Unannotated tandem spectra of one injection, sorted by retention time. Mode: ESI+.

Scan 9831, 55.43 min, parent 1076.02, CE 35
strong (>30%): 1054.7362 725.1348 1035.3223 980.1165 792.3534 965.7812 820.2584 857.4108
medium (5-30%): 759.7504 1056.3724 1039.9067 604.9127 961.4630 624.6106 864.5337 689.3114 630.0966
weak (<5%): 1029.8367

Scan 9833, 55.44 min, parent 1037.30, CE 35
strong (>30%): 922.0774 1007.3860 918.6244 652.8795
medium (5-30%): 1014.5989 753.5571 992.2665 751.4944 966.9614 1019.9202 623.0142 869.4890

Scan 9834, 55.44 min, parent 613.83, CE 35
strong (>30%): 604.9047 438.1632 451.5442 595.7109 523.8704 453.4620 457.0880 341.2883 400.9222 484.4048 305.8881
medium (5-30%): 577.2346 469.0184 595.0707 555.4280

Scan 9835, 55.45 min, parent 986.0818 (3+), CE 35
strong (>30%): 1995.5482 1992.2469 1948.8529 1960.4983 1989.9445 1970.6373 1921.9965 1964.6989 1980.0704 965.7100 1905.9994 1998.7433 1053.6719
medium (5-30%): 1962.1379 1051.6730 1944.6766 968.0151 1956.8264 1975.5739 1986.3826 1969.0658 1912.4879 1915.9913 1896.8250 1012.6006 1013.4801 1979.3949 1893.9257

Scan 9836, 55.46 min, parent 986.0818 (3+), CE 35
strong (>30%): 1997.3157 1994.6345
medium (5-30%): 1905.7709 1993.1595 1996.5441 1978.3059 1991.7761 1995.7208 1985.8583 1053.1862 1968.0315 1884.4347 1033.5682 1959.6213 1949.6350 1998.9202 1094.9381 1010.0522 956.1697 1952.4042 1981.3077
weak (<5%): 1981.9084 1048.7561 1975.0339 1777.4304 1917.7639 1973.5881 1962.0189

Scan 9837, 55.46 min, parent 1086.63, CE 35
strong (>30%): 1035.2023 1003.8165 1031.6598
medium (5-30%): 633.0948 1055.7124 1030.6130 862.6735 862.0442 322.9702 731.1649 1032.2654
weak (<5%): 461.1710

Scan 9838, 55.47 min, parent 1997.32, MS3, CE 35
strong (>30%): 1981.7744 1975.7781 1986.6521
medium (5-30%): 1912.0459 1953.0344 1991.3062 1950.5110 1979.2009 1960.2507 1919.0310 1969.2542 1892.0405 1967.5356 1992.5623 1968.5774 1971.8479
weak (<5%): 1931.1455 1914.9153 1970.1055 1976.8491 1951.8853 1966.5247 1896.9153 1860.3638 1912.8418 1957.9587 1964.0969 1985.3674

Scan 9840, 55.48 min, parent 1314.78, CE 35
strong (>30%): 1295.8625
medium (5-30%): 1240.6227 1165.0112 1236.1616 1130.8096 673.1275 1132.9834 904.5261 1095.0657 1265.5625 1260.2740 898.7777 1151.8126 1283.3654 1298.6593 1201.5599 1083.0852 1041.6743 1204.0713
weak (<5%): 1279.8500 977.4319 965.3832 1294.7617 922.5930 1152.9911 1197.0328 1296.4680 401.0072

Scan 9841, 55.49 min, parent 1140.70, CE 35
strong (>30%): 1072.7168
medium (5-30%): 846.4784

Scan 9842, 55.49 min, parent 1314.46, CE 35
strong (>30%): 1225.3193 1218.9524 1217.4413 670.4463 823.2723 862.4680 1264.8048 1125.1382

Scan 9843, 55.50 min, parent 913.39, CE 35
strong (>30%): 888.0546 880.0016
medium (5-30%): 841.8951 819.7741 864.3232 820.5745 605.5739 888.7073 877.4828 897.0195 869.6714 822.8444 890.9279 871.9504
weak (<5%): 688.5609 479.9774

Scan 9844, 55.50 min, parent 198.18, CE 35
strong (>30%): 96.9662 106.9495 180.0806
medium (5-30%): 177.0108 157.0522 139.9063 128.1608 92.8991 157.8592 137.9790 156.0489 154.1049

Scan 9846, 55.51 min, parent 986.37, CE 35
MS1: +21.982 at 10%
strong (>30%): 963.3489 959.0208 967.7460
medium (5-30%): 971.1141 625.1462 725.0140 912.2451 965.7810 832.2461 719.1473 616.4767 957.7133 900.3990 882.8683 742.4086 788.4203 975.4968 969.6632 574.2847 766.9076 901.1288 549.2882 899.5739 792.0320 496.4270 770.2892 928.9894 794.3380

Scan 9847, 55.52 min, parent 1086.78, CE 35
strong (>30%): 838.7994 972.6598 894.5612 1035.3694 835.0060
medium (5-30%): 773.5750 617.4979 545.9662 758.5119 1025.5995

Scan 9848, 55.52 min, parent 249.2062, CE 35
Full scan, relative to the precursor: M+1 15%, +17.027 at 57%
strong (>30%): 172.9510 114.9495
medium (5-30%): 116.9583 231.0316 220.9949 174.8978 231.9789
weak (<5%): 193.2229 189.1082

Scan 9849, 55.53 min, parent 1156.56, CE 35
strong (>30%): 1127.9413 1155.0117 915.8851 977.8960 477.9465
medium (5-30%): 586.4086 878.3495

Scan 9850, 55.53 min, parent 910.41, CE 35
strong (>30%): 867.7101 877.6872 865.3311 883.6021 882.5890
medium (5-30%): 825.7967 868.4072 829.1007 844.9352 617.5749 785.3477 774.2445 837.7978 891.5972 875.9310 784.7297 881.9653 592.2800
weak (<5%): 870.9791

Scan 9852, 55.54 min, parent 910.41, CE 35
strong (>30%): 886.6947 893.3843 891.4423 859.4713 741.1702 722.1481 664.6520 889.7448
medium (5-30%): 748.4171 742.3967 815.4418 548.5957 813.3874 860.5385 749.2153 622.0447 703.7365 864.6505 880.6228 536.4946 743.7286 899.5711 800.8399 865.4020 897.4023 898.4885
weak (<5%): 528.0769 410.3348

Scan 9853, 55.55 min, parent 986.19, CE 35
strong (>30%): 969.6868 937.6047 953.8149 947.1865 929.5901 864.2500 966.2197
medium (5-30%): 916.3878 868.0511 633.3281 873.6121 957.4332 901.9307 926.1605 938.3990 962.0905 918.0991 903.4978 922.8235 927.9307 942.3234 731.4741 960.8337 965.3107 742.5455 967.5231 968.3899 609.1685

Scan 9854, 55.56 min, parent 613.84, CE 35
strong (>30%): 537.6299 442.4136 596.2468 279.3298 604.4539 218.8239 404.1805 594.9412 324.6665 587.9622
medium (5-30%): 409.2599

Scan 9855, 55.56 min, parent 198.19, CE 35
strong (>30%): 120.9492 96.8775 110.9167 82.9166 180.0737 95.0567 107.0372 157.0252 100.0724 80.9308 162.9075 109.1208
medium (5-30%): 128.1678 68.9602 124.1296 86.0664 139.0865 66.9814 135.0087 125.1536 113.9521 93.0116 141.8487 70.8880 133.1374 122.9486 71.9618 188.9198

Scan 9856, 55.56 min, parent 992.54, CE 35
strong (>30%): 937.5542 887.3557 938.1781 912.1359
medium (5-30%): 974.3002 958.1112 932.5981 537.4961 935.0513 487.4446 885.4716 966.4725 967.2262 947.8521 884.4343 977.8097
weak (<5%): 777.4227

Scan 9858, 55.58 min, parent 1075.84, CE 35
strong (>30%): 963.2092 917.0726 792.2386 1033.6932
medium (5-30%): 937.9192 900.0195 1019.3096 979.1066 916.2367 918.5885 338.1326
weak (<5%): 356.2250 1049.9429

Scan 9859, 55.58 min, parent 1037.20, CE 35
strong (>30%): 891.8270 955.9534 967.2664 646.5617 934.2303 1019.2023 1008.4091
medium (5-30%): 939.1630 503.3334 551.3512

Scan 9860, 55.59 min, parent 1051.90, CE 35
strong (>30%): 996.9763 987.3975 732.7921 1033.8013 747.5985
medium (5-30%): 501.2755 780.2625 1013.4896 966.4268 429.3560 1032.7899 515.3204 567.9116 1007.0215

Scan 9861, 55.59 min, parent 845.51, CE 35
strong (>30%): 713.7585 806.8307 776.4767 787.2671
medium (5-30%): 668.8903 815.4224 740.7934

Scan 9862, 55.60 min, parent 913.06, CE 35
strong (>30%): 893.8259 832.4734 887.5302 789.3950
medium (5-30%): 882.3663 683.2385 604.4509 885.0532 894.7314 779.7443 716.3380 881.7345 416.4749
weak (<5%): 443.4307 680.6459 609.2088 603.3118 369.4380 504.2566 846.9042

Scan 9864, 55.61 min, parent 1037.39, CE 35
strong (>30%): 1021.3481 856.5157 1008.5621
medium (5-30%): 872.4210 813.1329 916.2416 354.2332 975.2478 984.7207 546.2152 884.5417 994.6287 554.8619 623.6336 497.1732

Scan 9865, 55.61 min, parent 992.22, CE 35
strong (>30%): 944.0068 937.4089 776.8458 975.4189 661.2720
medium (5-30%): 913.1532 835.9463 914.4449 492.5077 958.7390 670.7037 955.9611 811.7578 538.5472 763.1248 472.2432
weak (<5%): 884.5972 942.0557 978.1411 909.9644 677.4899 549.0895 963.1626 609.5234 938.2941

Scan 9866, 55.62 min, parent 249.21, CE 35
strong (>30%): 172.9962
medium (5-30%): 115.0466 230.9797 116.9318
weak (<5%): 100.9957 231.8616 193.0164

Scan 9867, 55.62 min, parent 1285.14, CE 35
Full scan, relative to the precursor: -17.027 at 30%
strong (>30%): 1243.2047 562.2937 627.5052 859.6310 865.3694 1218.6934
medium (5-30%): 1152.0074 1152.7761

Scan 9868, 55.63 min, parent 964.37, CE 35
strong (>30%): 936.9189 949.6617 732.2917 658.5850
medium (5-30%): 866.2065 724.3790 902.6277 947.3413 764.8333 935.9236 795.8382 901.6414 948.8809 454.0199 792.4847

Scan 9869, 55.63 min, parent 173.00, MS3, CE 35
strong (>30%): 116.2949 59.1026 115.1391
medium (5-30%): 69.3320 114.4209

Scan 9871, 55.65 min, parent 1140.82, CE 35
strong (>30%): 983.4768 1070.8387
medium (5-30%): 1094.8199 734.3985 885.7228 1118.2627 496.6718 949.9117
weak (<5%): 546.4695

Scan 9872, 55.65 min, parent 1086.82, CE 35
strong (>30%): 434.4453 1048.7979 867.4381 870.5261 939.9531 1035.5181 864.6746 1056.4132 576.5006
medium (5-30%): 993.6350 1036.3427 603.6552

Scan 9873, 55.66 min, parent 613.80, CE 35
strong (>30%): 397.2796 545.0403
medium (5-30%): 427.3569 595.9973

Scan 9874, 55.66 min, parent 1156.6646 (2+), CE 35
strong (>30%): 1942.7255 1967.7635 1924.7509 1996.1541
medium (5-30%): 1994.8635 1977.7179 1961.9672 1994.0173 1956.9856 1992.6871 1982.3024 1930.0355 1984.5726 1985.5906 1759.6700 1202.9183 1957.8495 1999.2887 1968.9176 1120.7700 1927.6693 1871.3542 1965.9071 1406.2972 1962.6869 1991.9369 1497.2789 1960.8573

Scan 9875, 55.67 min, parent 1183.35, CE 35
strong (>30%): 1152.3400 1041.4397
medium (5-30%): 1148.1187 1159.3142 1165.2576 943.9506 424.6855 1149.2200 1135.9222
weak (<5%): 447.3438 609.7190

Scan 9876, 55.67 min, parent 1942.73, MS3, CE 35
strong (>30%): 1898.5354 1864.3347 1941.1392 1931.2114
medium (5-30%): 1927.5813 1913.5232 1890.5903 1895.7324 1911.1365 1889.5684 1905.5774 1917.8933 1886.6968 1843.9575 1828.8928 1937.1711 1936.0793 1926.7375 1854.9983 1911.8164 1934.8857 1817.2986
weak (<5%): 1826.0886 1838.4673 1925.1589 1792.9922 1933.9297 1875.7827

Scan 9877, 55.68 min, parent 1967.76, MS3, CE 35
strong (>30%): 1946.4585 1803.1018
medium (5-30%): 1949.5278 1910.5037 1966.0398 1959.2051 1925.6677 1913.4319 1874.8467 1963.5730 1900.7297 1899.2751 1867.5906 1934.8679 1835.4470
weak (<5%): 1930.3262 1907.0642 1939.8596 1891.0261 1945.1440 1950.9004 1962.4114 1951.7102 1912.2119 1924.3853 1727.0413 1948.4187 1871.7964

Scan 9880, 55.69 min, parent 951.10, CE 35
strong (>30%): 901.3286 937.1224 922.0468 803.5989 863.2736 858.7031
medium (5-30%): 492.4219 905.0933 805.3232 932.8530 882.7681 900.4584 296.3397
weak (<5%): 596.9911

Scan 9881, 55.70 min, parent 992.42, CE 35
strong (>30%): 946.5835 828.9594 970.0280 633.1281 909.7271 618.3004
medium (5-30%): 955.6249 900.1436 915.7000 621.3427 864.7269 830.0431 911.1262 868.7457 981.6306 743.5695 484.7491

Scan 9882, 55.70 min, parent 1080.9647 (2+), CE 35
strong (>30%): 1989.1370 1951.9098 1980.2494 1955.1648 1964.4769
medium (5-30%): 1897.7512 1997.3810 1971.9205 1993.9454 1983.0111 1895.7318 1845.7411 1963.1486 1978.6512 1949.8083 1932.5989 1980.9749 1984.6508 1920.5543 1977.6083 1998.5670 1973.3495 1996.3324 1898.8107 1990.5383 1918.5668 1947.7672 1881.6409

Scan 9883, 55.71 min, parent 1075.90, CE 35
strong (>30%): 609.8634 754.1238 1028.8870 950.1306 794.2570 900.7778
medium (5-30%): 415.2344

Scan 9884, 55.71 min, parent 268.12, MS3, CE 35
strong (>30%): 212.1342
medium (5-30%): 252.1580

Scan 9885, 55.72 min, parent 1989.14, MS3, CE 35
strong (>30%): 1974.3018 1959.6917 1962.7341 1908.7080 1987.1213
medium (5-30%): 1985.9548 1940.6414 1923.5090 1921.7273 1925.6067 1954.4739 1976.2993 1943.3596 1904.8074 1983.2539 1981.0720
weak (<5%): 1740.8809 1790.8149 1932.4651 1848.5066 1814.4763 1883.2803 1979.6729 1935.4421 1933.7766 1970.4028 1946.5793 1944.2463

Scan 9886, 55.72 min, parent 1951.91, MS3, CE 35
strong (>30%): 1895.6721 1932.8489
medium (5-30%): 1947.6953 1944.9392 1931.1555 1921.8726 1837.2910 1939.1001 1888.3054 1924.0144 1908.2134
weak (<5%): 1866.8743 1912.3469 1945.8267 1927.9573 1802.6855 1831.0874 1801.1650 1941.4397 1823.6658 1872.3403

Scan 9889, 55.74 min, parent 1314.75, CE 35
strong (>30%): 1280.1616 1296.0686 1289.1577 1294.1035 1279.0652 639.3232
medium (5-30%): 1166.7980 1264.8400 1151.7944 1152.5560 1170.7053 1287.1836 1200.8123 1205.9351 1095.6211 1292.0789 915.2318 743.8412 622.4298 730.9388 1094.5381 634.5470 1117.9784 1240.9639 1226.4399
weak (<5%): 1299.0842 742.0823 546.8357

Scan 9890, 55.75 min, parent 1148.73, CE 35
strong (>30%): 1069.7317 878.4718 1057.2529 832.0936
medium (5-30%): 1130.5005 946.1403

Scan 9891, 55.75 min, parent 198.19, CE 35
strong (>30%): 107.0050 120.9681 92.9463 110.8915 156.9718 180.1952 162.9861 114.0320 81.1155
medium (5-30%): 156.0279 82.9992 94.9697 69.0161 66.9442 181.1291 98.9897 130.1402 135.1768 152.0451 127.0748
weak (<5%): 123.8679 98.0983

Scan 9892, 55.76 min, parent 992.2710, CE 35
strong (>30%): 962.9231 967.2725 921.6302
medium (5-30%): 980.9426 800.9065 737.6199 968.2371 759.4017 624.4290 912.4596
weak (<5%): 725.6571 730.8409 750.6516 974.2777

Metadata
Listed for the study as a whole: food metagenome, blank sample
Acquired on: LTQ-FT (Thermo Fisher Scientific)
Run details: organism: food metagenome; food: Liquid milk
Data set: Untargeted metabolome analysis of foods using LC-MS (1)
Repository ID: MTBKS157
